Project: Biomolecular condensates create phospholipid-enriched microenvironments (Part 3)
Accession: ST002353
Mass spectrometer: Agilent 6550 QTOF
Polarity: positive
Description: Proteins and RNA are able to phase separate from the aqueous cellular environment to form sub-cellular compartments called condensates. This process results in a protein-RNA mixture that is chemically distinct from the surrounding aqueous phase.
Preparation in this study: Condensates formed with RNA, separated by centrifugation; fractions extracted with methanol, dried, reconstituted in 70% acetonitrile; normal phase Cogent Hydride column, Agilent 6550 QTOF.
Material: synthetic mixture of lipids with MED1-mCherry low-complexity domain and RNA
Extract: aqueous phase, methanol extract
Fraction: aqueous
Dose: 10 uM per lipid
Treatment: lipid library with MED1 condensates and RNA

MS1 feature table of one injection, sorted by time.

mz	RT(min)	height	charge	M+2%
808.623	2.05	7.8e3	-	-
262.104	2.07	3.8e4	-	-
934.640	2.07	1.7e4	-	-
341.197	2.07	1.5e4	-	-
544.124	2.07	1.3e4	-	-
569.435	2.07	1.1e4	-	-
427.377	2.07	9.4e3	-	-
290.151	2.07	8.8e3	-	-
832.636	2.09	2.3e4	1	-
250.130	2.09	2.0e4	-	-
219.104	2.09	1.3e4	-	-
643.518	2.09	1.2e4	-	-
367.320	2.09	9.5e3	-	-
922.010	2.09	8.9e3	-	-
261.169	2.09	8.5e3	-	-
536.416	2.10	1.6e4	-	-
328.212	2.10	1.5e4	-	-
818.622	2.10	1.5e4	-	-
354.285	2.10	1.3e4	-	-
383.352	2.10	1.3e4	-	-
114.091	2.10	1.0e4	-	-
273.208	2.10	9.7e3	-	-
318.087	2.10	8.9e3	-	-
170.083	2.10	8.6e3	-	-
234.099	2.10	8.6e3	-	-
395.388	2.10	8.5e3	-	-
344.210	2.10	8.3e3	-	-
218.103	2.12	4.2e4	-	-
341.305	2.12	2.4e4	-	-
732.548	2.12	1.9e4	1	-
287.125	2.12	1.4e4	-	-
166.096	2.12	9.4e3	-	-
288.218	2.12	9.0e3	-	-
810.560	2.12	9.0e3	-	-
399.345	2.12	8.8e3	-	-
113.035	2.12	8.3e3	-	-
306.203	2.12	7.2e3	-	-
729.592	2.14	8.9e3	-	-
586.437	2.14	6.6e3	-	-
530.108	2.15	4.4e4	1	-
